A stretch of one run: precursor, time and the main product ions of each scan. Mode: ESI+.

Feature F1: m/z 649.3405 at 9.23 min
649.3412;44,647.4461;3,646.9564;2,646.4565;4,645.9547;1,614.4245;1,339.1175;2,338.1159;17,337.1133;100,337.0201;1,264.2756;2

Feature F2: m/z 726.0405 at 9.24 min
724.4877;39,723.5015;15,723.4066;18,668.5135;12,621.4365;13,563.3873;12,505.3471;16,447.3054;18,389.2605;19,338.1165;20,337.1131;100,233.1783;11,157.1068;14,117.0936;18

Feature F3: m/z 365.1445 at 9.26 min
365.1446;100,243.1071;11,226.9566;5,184.8920;4,158.9673;11,105.0355;6,90.9782;20

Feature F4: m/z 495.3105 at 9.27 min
495.3113;100,493.6721;3,493.4568;4,493.3530;3,492.3913;3,400.8526;3,382.8383;2,360.8564;2,226.9573;5,184.8960;3,158.9677;11,90.9780;3

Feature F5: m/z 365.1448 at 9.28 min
365.1435;100,300.8954;4,226.9570;7,158.9671;16,90.9784;29

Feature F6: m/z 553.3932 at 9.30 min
553.3948;100,551.6445;2,551.4896;1,551.3474;2,550.6404;3,550.4967;2,495.3034;3,255.2330;2,226.9573;1,216.9303;2

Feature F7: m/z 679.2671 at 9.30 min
677.5727;2,677.4739;5,676.4816;2,538.5394;2,538.5153;1,537.5062;4,367.1516;4,366.1475;21,366.0797;1,365.1447;100,357.2101;2,338.1144;11,337.1133;41,158.9675;1

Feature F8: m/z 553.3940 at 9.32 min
553.3951;100,551.6479;2,551.5429;2,551.4109;2,551.3381;1,550.6381;4,550.4919;1,255.2379;2,226.9579;2,90.9785;2

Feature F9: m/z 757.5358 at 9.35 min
757.5366;100,755.5689;2,755.5303;2,754.5295;4,754.0046;1,621.4228;1,505.3457;1,447.2994;1,445.2437;1,233.1807;1,195.0099;1,184.0792;4,175.1387;1,117.0947;1

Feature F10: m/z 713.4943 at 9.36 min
713.4922;100,711.5527;6,711.4951;4,710.4844;4,709.9908;5,690.9857;2,690.4916;3,621.4410;2,575.5262;2,505.3503;2,420.8619;2,365.1535;2,306.2834;3,280.2676;2

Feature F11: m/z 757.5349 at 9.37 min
757.5356;100,755.5830;1,755.4985;1,754.5490;1,679.4786;1,563.3820;1,505.3497;1,457.3251;1,447.3006;1,389.2568;1,186.1284;1,184.0775;1,175.1375;1,117.0940;1

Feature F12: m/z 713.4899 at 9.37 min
713.4913;100,711.5383;6,711.4318;2,711.0094;2,710.5413;4,710.4702;2,710.2504;2,709.9863;5,690.9949;3,690.4809;3,306.2857;2,262.2569;2,158.9681;2,87.0462;3

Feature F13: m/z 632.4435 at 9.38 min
632.4429;100,630.9376;3,630.5632;5,630.5179;6,630.4443;4,629.5070;16,564.4413;3,233.0827;2,226.9556;16,161.0224;2,158.9672;9,90.9796;4

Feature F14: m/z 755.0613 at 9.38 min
753.5032;100,752.5396;86,751.5397;81,737.5204;46,621.4282;50,564.3932;38,563.3924;43,505.3449;97,447.3041;90,389.2616;48,291.2271;34,184.0768;56,175.1363;54,117.0921;68

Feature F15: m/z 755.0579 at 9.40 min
753.5427;77,753.4982;67,752.5397;53,751.5334;100,737.5253;52,679.4708;67,621.4290;84,563.3906;87,505.3450;86,447.3041;94,389.2617;97,337.1137;68,175.1371;84,117.0928;92

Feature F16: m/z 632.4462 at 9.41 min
632.4424;100,630.5660;6,630.5142;5,630.4423;4,629.8475;3,629.5634;7,629.5143;13,629.4529;5,337.1125;5,226.9554;22,158.9713;4

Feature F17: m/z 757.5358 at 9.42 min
757.5359;100,755.5781;1,621.4348;1,563.3849;1,505.3452;1,447.3036;1,389.2584;1,175.1379;1,117.0930;1

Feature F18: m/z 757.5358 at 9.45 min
757.5363;100,755.5827;1,621.4287;1,563.3871;1,505.3459;1,447.3038;1,389.2588;1,175.1388;1,117.0935;1

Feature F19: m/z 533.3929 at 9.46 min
533.3923;100,531.3989;44,531.3184;3,363.1848;2,337.1113;2,158.9692;3,129.9926;2,90.9785;2

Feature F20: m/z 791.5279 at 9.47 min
789.5546;6,788.5643;4,788.0641;4,787.5580;4,759.5328;4,759.0432;20,758.5412;42,758.0370;79,757.5348;100,757.0240;5,756.5258;7,366.1517;5,365.1455;17,184.0759;4

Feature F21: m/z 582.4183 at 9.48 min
582.4167;100,580.5517;4,580.4191;5,579.4547;3,579.4094;2,348.9081;3,330.8939;3,302.2917;3,283.2744;3,281.2516;2,267.1589;2,253.2234;2,240.9269;3,226.9571;2

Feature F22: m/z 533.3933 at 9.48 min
533.3934;100,531.3973;51,363.1846;3,337.1148;3,158.9697;3,90.9791;3

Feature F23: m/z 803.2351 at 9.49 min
803.2390;100,801.6076;5,801.5273;4,800.6119;5,800.5620;3,799.6095;8,736.5507;3,554.3849;4,525.3643;3,501.3524;4,365.1426;3,186.1280;3,157.1051;3,117.0920;3

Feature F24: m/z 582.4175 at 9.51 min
582.4177;100,580.5382;4,580.4160;3,579.4211;2,337.1164;1,330.8918;3,308.9162;1,303.2923;1,283.2675;3,267.1639;2,255.2370;2,240.9212;1,226.9539;1,90.9799;1

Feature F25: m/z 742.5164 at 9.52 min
742.5129;100,740.5945;8,740.5258;6,739.6155;8,739.5524;9,738.5742;2,719.5093;5,603.5587;2,389.2601;2,226.9586;2,195.0027;3,184.0790;5,157.1272;2,99.0833;4

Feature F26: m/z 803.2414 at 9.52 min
803.2410;100,801.5660;4,800.6051;3,799.5945;4,737.5235;3,736.5514;3,736.4935;2,496.3489;2,467.3193;2,447.3033;2,409.2797;2,365.1472;2,226.9540;3,117.0945;2

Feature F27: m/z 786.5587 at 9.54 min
786.5581;100,784.9033;1,784.6107;2,783.6146;4,757.5368;1,563.3901;1,505.3401;1,445.2376;1,365.1473;2,260.2483;1,233.1803;1,184.0789;2,157.1090;1,117.0948;1

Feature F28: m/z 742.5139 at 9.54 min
742.5147;100,740.5997;6,740.5233;3,740.4841;2,739.5834;11,725.5200;2,720.0084;3,719.5136;4,679.4813;2,675.4827;2,226.9581;2,195.0081;2,184.0786;5,117.0957;2

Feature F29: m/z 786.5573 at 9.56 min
786.5587;100,784.6223;1,783.8937;1,783.6047;2,679.4741;1,563.3924;1,505.3454;1,447.2997;1,389.2594;1,365.1442;1,184.0802;1,175.1361;1

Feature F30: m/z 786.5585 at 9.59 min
786.5588;100,784.6159;1,783.6131;1,737.5165;1,621.4386;1,563.3914;1,505.3425;1,447.3018;1,389.2585;1,117.0935;1

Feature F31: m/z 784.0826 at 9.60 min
781.5947;62,737.5160;55,679.4741;47,621.4286;85,563.3899;100,505.3469;91,447.3035;98,389.2620;81,365.1458;72,186.1268;52,184.0784;54,175.1389;63,157.1070;56,117.0939;67

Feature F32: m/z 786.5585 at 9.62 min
786.5583;100,783.6085;1,679.4736;1,621.4296;1,563.3900;1,505.3479;1,447.3022;1,389.2586;1,117.0935;1

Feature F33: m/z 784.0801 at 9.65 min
781.5970;40,737.5146;40,679.4761;87,621.4346;100,564.3896;37,563.3931;71,505.3481;88,447.3047;76,389.2568;75,365.1428;50,233.1812;39,186.1290;39,175.1358;50,157.1071;44

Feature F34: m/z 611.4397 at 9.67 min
611.4385;100,609.5473;3,609.4803;4,608.5378;4,608.4254;5,608.1752;4,607.9152;4,424.3786;8,423.3737;22,357.2095;6,337.1059;3,226.9583;5,158.9666;3,135.1234;2

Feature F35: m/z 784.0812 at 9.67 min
782.5759;38,781.5538;47,737.5186;56,679.4749;67,621.4318;95,563.3872;72,505.3427;100,447.2987;75,389.2588;46,365.1438;70,331.2195;43,186.1288;41,175.1363;46,117.0927;39

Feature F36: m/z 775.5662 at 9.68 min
773.5424;15,773.0388;25,772.5388;67,772.0346;100,771.5339;31,679.4756;8,621.4306;10,563.3895;10,505.3427;8,447.3008;13,389.2616;20,233.1803;8,175.1380;8,117.0927;17

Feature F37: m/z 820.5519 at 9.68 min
817.6395;3,817.5813;3,817.0784;10,816.5873;7,803.5725;5,803.2356;10,802.9094;8,788.5591;7,788.0632;19,787.5618;48,787.0585;93,786.5587;100,786.0621;4,785.5398;7

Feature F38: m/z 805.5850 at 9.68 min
803.9064;31,803.5743;68,803.4663;3,803.2408;100,803.1224;3,802.9045;67,802.8134;3,563.3886;5,505.3423;4,447.3012;4,389.2599;4,186.1288;3,175.1368;4,117.0936;3

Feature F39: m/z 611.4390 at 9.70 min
611.4373;100,609.5408;2,609.4860;2,609.4083;2,608.6765;2,608.5422;2,608.4318;3,608.1760;2,607.9312;1,423.3727;2,337.1005;1,240.9225;1,226.9557;2,158.9695;3

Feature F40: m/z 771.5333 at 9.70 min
771.5326;100,769.9440;7,769.5959;4,769.5463;3,769.4539;6,749.0361;2,748.5394;2,447.3109;3,362.9317;5,294.9437;2,226.9557;17,195.0092;2,184.0750;3,158.9676;5

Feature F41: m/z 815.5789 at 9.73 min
815.5789;100,813.6143;2,787.0651;5,786.5564;7,737.5197;1,564.3940;1,563.3939;1,552.5532;1,505.3520;2,496.3468;1,447.3055;3,226.9573;1,186.1308;1,117.0929;3

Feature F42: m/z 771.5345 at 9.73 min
771.5349;100,769.9519;2,769.5883;4,769.5400;3,769.4465;4,769.0314;2,749.5510;2,748.5169;2,430.9220;3,362.9310;4,337.1134;5,294.9453;2,226.9571;13,184.0743;3

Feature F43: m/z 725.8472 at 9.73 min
725.8467;100,724.2720;7,724.0116;7,723.6354;4,723.5529;9,722.5137;4,690.9983;7,690.4860;7,668.5194;5,409.2803;7,337.2821;5,226.9549;4,164.0099;5,90.9787;4

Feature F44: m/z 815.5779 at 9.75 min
815.5788;100,813.6085;1,813.5723;1,812.5747;1,786.5556;1,634.5892;1,563.3897;1,554.3901;1,505.3414;1,447.3014;1,389.2564;1,186.1278;1,175.1368;1,157.1083;1

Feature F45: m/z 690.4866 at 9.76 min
690.4864;100,688.6143;3,688.5053;4,688.1340;4,687.5122;6,657.4370;4,365.1507;4,226.9568;16,216.9254;8,158.9672;4,157.1260;3

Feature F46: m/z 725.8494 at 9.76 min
725.8506;100,724.2854;5,724.0118;4,723.5879;4,723.5251;6,722.5182;5,690.9921;9,690.4811;4,679.4932;4,668.5175;4,554.3849;5,544.5146;4,438.2989;5,388.8550;4

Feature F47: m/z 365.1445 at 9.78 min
365.1444;100,243.1051;6,226.9553;10,184.8910;4,158.9678;19,90.9786;35

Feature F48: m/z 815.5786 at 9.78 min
815.5795;100,795.5620;1,737.5167;1,679.4706;1,621.4282;1,563.3889;1,505.3458;1,447.2997;1,389.2609;1,337.1123;1,186.1286;1,117.0940;1

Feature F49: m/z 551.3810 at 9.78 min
551.3840;100,549.4969;13,549.4352;4,548.4814;3,338.1165;3,158.9678;3

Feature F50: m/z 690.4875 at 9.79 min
690.4886;100,688.7975;3,688.5485;5,688.4865;5,687.5567;7,687.4825;3,352.9020;3,265.9602;3,226.9568;12,216.9280;5,158.9660;5

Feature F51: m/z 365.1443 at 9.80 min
365.1452;100,243.1035;6,226.9580;7,158.9684;22,90.9791;49

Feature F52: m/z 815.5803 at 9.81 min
815.5792;100,737.5129;1,679.4760;1,621.4273;1,563.3896;1,505.3445;1,447.3022;1,389.2609;1,337.1124;1,186.1294;1,117.0934;1

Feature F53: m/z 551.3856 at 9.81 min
551.3837;100,549.4962;4,549.4158;2,338.1142;3,240.9216;2,226.9545;1

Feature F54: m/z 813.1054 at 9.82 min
795.5633;36,738.5187;32,737.5169;66,679.4758;64,621.4308;67,564.3947;30,563.3871;85,505.3469;66,447.3047;100,389.2584;94,337.1126;77,186.1297;73,175.1385;41,117.0934;61

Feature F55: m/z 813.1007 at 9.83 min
795.5629;48,737.5201;61,680.4766;42,679.4755;64,621.4332;100,563.3845;70,505.3482;83,447.3058;95,389.2610;58,337.1131;66,233.1823;35,186.1294;51,175.1364;64,117.0944;53

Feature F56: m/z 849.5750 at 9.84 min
817.5876;7,817.0860;19,816.5824;45,816.4232;2,816.0826;86,815.9351;1,815.5812;100,815.4514;2,815.3566;1,815.0777;3,814.5691;3,803.5723;2,802.9109;2,337.1145;5

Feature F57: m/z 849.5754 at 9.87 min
846.6126;4,846.1125;2,845.6140;3,817.5905;6,817.0853;18,816.5842;56,816.0826;92,815.5804;100,815.4423;2,815.0752;2,814.5684;3,802.9061;3,338.1160;3,337.1142;11

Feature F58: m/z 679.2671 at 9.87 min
677.5902;3,677.4777;8,676.9784;2,676.4871;4,641.4641;2,636.4745;2,367.1565;2,366.1502;20,365.1449;100,357.2947;2,338.1180;10,337.1150;43,226.9568;3,216.9284;2

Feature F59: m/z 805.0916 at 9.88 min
803.5760;75,803.2410;100,802.9066;76,802.5645;3,802.0617;6,801.5615;13,801.0576;6,679.4738;2,621.4299;2,563.3862;3,447.3028;3,389.2603;2,186.1286;2,117.0945;3

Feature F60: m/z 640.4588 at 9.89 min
640.4601;100,638.7770;1,638.5533;4,638.4783;3,637.9552;3,637.5504;10,637.4556;4,637.2078;2,337.1177;3,325.2027;1

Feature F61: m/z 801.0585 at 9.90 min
801.0562;100,799.5574;7,797.6481;6,797.6016;4,795.5618;4,738.5259;3,679.4744;5,621.4237;4,485.3695;3,467.3253;5,447.3010;6,389.2600;3,226.9532;5,117.0942;5

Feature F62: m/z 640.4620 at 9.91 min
640.4600;100,638.5522;3,638.4766;1,637.5516;5,637.4659;5,637.3638;1,637.1768;1,636.9412;2,411.3719;1,390.8524;1,337.1160;2,322.8764;1,226.9564;1,173.1567;1

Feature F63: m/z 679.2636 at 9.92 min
677.4849;9,676.9700;4,676.5220;2,676.4733;4,367.1485;3,366.1462;22,365.1440;100,339.1233;2,338.1156;15,337.1117;46,337.0484;2,226.9604;4,216.9290;2,158.9714;2

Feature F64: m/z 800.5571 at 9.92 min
800.5555;100,798.6163;2,798.5727;2,797.5842;6,795.5618;4,737.5179;4,621.4313;3,485.3648;2,447.3009;6,337.1141;2,215.1466;2,175.1401;2,117.0948;2,99.0827;2

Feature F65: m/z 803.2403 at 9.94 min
803.2413;100,801.5626;26,801.0573;47,800.6661;2,800.5561;54,778.0615;2,525.8601;2,496.8470;2,496.3432;1,380.2582;2,337.1139;1,226.9550;3,186.1301;2,117.0919;2

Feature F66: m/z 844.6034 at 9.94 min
844.6023;100,842.9398;1,842.6038;2,842.2766;2,841.9358;3,841.6057;3,816.0811;3,815.5814;5,621.4392;1,505.3416;1,447.2995;1,226.9566;1,175.1381;1,117.0933;1

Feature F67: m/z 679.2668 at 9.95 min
677.5764;3,677.4928;7,676.5743;1,676.4758;3,367.1494;3,366.1477;23,365.1444;100,339.1213;2,338.1160;10,337.1121;44,267.1261;1,226.9517;1,216.9289;1

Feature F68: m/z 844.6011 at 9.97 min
844.6017;100,842.5969;1,842.2692;1,841.9338;1,841.5969;2,816.0826;1,815.5723;1,679.4705;1,621.4330;1,563.3860;1,505.3460;1,447.3021;1,389.2572;1,117.0934;1

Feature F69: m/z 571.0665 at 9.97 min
571.0668;100,569.4741;3,569.3368;2,568.5013;2,527.5431;2,343.2291;3,337.1107;2,315.1662;2,283.2663;2,261.1531;1,227.9624;2,226.9577;3,216.9277;2,158.9654;2

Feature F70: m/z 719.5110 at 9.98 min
719.5109;100,717.5804;5,717.5148;7,717.4681;5,716.6639;3,716.5668;4,578.5320;3,577.5363;7,490.8202;3,398.8766;3,330.8930;4,243.9494;5,226.9563;9,158.9678;4

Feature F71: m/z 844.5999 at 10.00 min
844.6000;100,842.6086;1,842.2693;1,841.9345;1,737.5114;1,679.4719;1,621.4315;1,563.3887;1,505.3511;1,447.3043;1,389.2594;1,117.0938;1

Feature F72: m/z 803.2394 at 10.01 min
803.2401;100,801.5610;6,801.0565;4,800.5574;7,583.4103;1,525.8691;1,525.3608;1,496.8409;1,467.3189;2,438.3040;1,380.7595;1,380.2532;1,226.9582;2,175.1353;1

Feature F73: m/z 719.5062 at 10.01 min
719.5096;100,717.6127;5,717.5021;10,716.6146;5,716.5355;5,716.4782;6,577.5320;14,538.5311;6,466.8771;7,398.8839;5,330.8938;6,306.2895;5,226.9571;11,158.9684;11

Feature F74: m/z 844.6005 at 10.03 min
844.6007;100,737.5167;1,679.4744;1,621.4333;1,563.3890;1,505.3435;1,447.3012;1

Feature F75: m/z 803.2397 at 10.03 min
803.2397;100,801.6329;3,801.5557;3,801.0579;1,800.5521;2,799.6140;1,583.9146;1,525.8544;1,505.3432;1,496.8492;1,467.3074;1,313.2096;1,226.9576;2,117.0924;1

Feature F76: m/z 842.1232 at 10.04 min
839.5841;44,795.5576;70,737.5174;81,679.4766;87,621.4304;87,564.3947;42,563.3892;85,505.3469;100,447.3033;86,389.2599;61,226.9571;60,186.1287;61,157.1254;46,117.0932;48

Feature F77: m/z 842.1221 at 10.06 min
839.5834;43,795.5659;45,737.5194;67,679.4751;95,621.4327;79,563.3891;60,505.3446;75,447.3024;100,389.2596;80,233.1803;37,226.9595;42,186.1298;56,175.1383;58,117.0938;52

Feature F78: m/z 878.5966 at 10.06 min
875.1127;1,847.0952;1,846.6063;5,846.1036;21,845.6040;56,845.4478;1,845.1013;89,844.9697;1,844.9225;1,844.6011;100,844.1014;2,843.5862;2,226.9585;1

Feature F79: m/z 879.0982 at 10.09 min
875.6138;2,875.1357;2,847.1076;1,846.6067;7,846.1058;22,845.6076;42,845.4626;1,845.1018;81,844.9275;1,844.8133;1,844.6011;100,844.0895;2,843.5926;3

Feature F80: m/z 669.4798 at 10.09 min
669.4818;100,667.5093;5,667.4603;3,667.4178;3,666.5514;7,666.4733;2,666.2253;2,365.1389;3,325.2055;4,311.3039;3,283.2648;2,265.9719;4,226.9586;8,158.9702;3

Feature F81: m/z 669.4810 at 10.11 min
669.4811;100,667.5891;2,667.5210;2,666.5601;2,666.4551;2,666.2259;1,365.1425;2,311.3046;2,283.2702;2,226.9570;5,158.9661;1,90.9768;1

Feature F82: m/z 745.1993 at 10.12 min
745.1951;100,743.5810;12,743.4902;5,743.0199;8,742.6052;8,742.5272;6,741.5948;6,741.5078;5,463.3572;3,265.9666;7,262.2615;3,226.9559;11,195.0065;6,158.9670;3

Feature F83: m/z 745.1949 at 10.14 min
745.1961;100,743.5812;10,743.5247;7,743.0296;8,742.5971;4,742.5339;5,741.6044;5,741.5038;3,525.3733;3,463.3592;3,409.2625;4,389.2611;3,265.9680;3,226.9577;7

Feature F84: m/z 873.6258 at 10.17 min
873.6213;100,871.6212;1,871.5796;1,845.5986;1,845.1035;3,844.6041;3,737.5167;1,679.4774;1,621.4241;1,505.3496;1,447.3050;1,226.9571;1,186.1292;1,117.0947;1

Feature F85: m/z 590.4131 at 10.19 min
590.4122;100,588.5708;2,588.4233;1,587.5599;4,587.4856;1,587.4194;1,519.2680;1,389.2573;1,331.2192;1,305.1800;1,204.1059;2,172.0808;1,158.9702;1,142.9424;1

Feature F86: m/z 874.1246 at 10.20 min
874.1227;100,872.6110;4,737.5124;1,679.4690;1,621.4307;1,563.3881;1,505.3442;1,447.2984;1,117.0937;1

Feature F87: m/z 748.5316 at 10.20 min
748.5275;51,746.8693;4,746.6155;3,746.5291;13,746.2003;18,745.8638;40,745.7142;2,745.6202;8,745.5269;74,745.4232;2,745.1940;100,745.0671;2,744.8604;66,226.9568;4

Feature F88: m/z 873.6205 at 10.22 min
873.6208;100,795.5541;1,679.4722;1,621.4292;1,563.3929;1,447.3002;1,389.2597;1

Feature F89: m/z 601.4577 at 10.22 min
601.4564;48,599.4822;5,599.4310;6,598.4514;4,505.3431;6,447.3047;4,365.1329;3,337.1126;6,319.1940;15,318.1825;21,317.1787;100,315.1616;5,226.9566;8,158.9682;18

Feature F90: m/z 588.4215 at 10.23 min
588.4295;22,586.5553;33,585.5497;100,585.4026;32,564.3949;25,563.3854;40,505.3441;55,447.3023;39,389.2584;48,351.2351;23,226.9593;25,216.9267;22,204.1063;67,117.0931;26

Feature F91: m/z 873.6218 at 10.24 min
873.6214;100,737.5136;1,679.4753;1,621.4299;1,505.3448;1,447.3012;1,117.0934;1

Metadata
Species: Homo sapiens
Mass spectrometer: impact
Sample: material: Stool; method: C18 RP-UHPLC, positive mode, Bruker Maxis Impact
Project: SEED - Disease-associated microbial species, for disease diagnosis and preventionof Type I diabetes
